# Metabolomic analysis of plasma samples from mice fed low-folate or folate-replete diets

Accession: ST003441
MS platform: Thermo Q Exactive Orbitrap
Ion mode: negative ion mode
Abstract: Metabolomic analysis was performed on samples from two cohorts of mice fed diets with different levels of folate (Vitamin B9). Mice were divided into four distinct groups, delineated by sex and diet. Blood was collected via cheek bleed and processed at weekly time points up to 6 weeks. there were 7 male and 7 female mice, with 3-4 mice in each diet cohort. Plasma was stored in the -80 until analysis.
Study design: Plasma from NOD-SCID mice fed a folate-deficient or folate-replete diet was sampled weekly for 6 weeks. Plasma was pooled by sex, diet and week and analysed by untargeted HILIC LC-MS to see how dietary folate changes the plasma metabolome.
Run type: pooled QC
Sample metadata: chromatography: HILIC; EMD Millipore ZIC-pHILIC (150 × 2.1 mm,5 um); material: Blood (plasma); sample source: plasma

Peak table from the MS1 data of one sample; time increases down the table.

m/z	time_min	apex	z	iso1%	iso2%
257.116	7.52	1.0e5	-	-	-
154.049	7.52	4.5e4	-	-	-
152.036	7.52	2.9e4	-	-	-
314.888	7.52	2.4e4	-	-	-
125.097	7.52	2.3e4	-	-	-
966.911	7.54	5.8e4	-	-	-
402.135	7.54	3.4e4	-	-	-
166.049	7.54	2.5e4	-	-	-
325.986	7.56	2.8e4	-	-	-
136.863	7.58	1.1e5	-	-	-
231.088	7.58	2.7e4	-	-	-
187.109	7.60	2.1e5	1	11	-
376.072	7.60	9.1e4	1	26	-
966.467	7.60	9.0e4	-	-	-
310.130	7.60	6.2e4	-	-	-
317.113	7.60	5.4e4	-	-	-
966.243	7.60	3.3e4	-	-	-
966.131	7.60	2.4e4	-	-	-
249.008	7.62	7.7e4	-	-	-
159.030	7.62	3.5e4	-	-	-
138.860	7.62	2.6e4	-	-	-
311.115	7.62	2.6e4	-	-	-
274.881	7.62	2.2e4	-	-	-
227.093	7.64	4.9e4	-	-	-
156.067	7.64	3.7e4	-	-	-
118.041	7.64	2.3e4	-	-	-
241.072	7.64	2.2e4	-	-	-
126.056	7.64	2.2e4	-	-	-
966.690	7.66	7.7e4	-	-	-
966.578	7.66	7.2e4	-	-	-
870.119	7.66	6.6e4	-	-	-
391.093	7.66	5.4e4	-	-	-
229.072	7.66	5.1e4	-	-	-
308.082	7.66	3.4e4	-	-	-
333.013	7.66	2.8e4	-	-	-
302.929	7.66	2.2e4	-	-	-
287.125	7.68	1.3e5	-	-	-
151.062	7.68	9.5e4	-	-	-
243.088	7.68	4.9e4	-	-	-
384.001	7.68	3.7e4	-	-	-
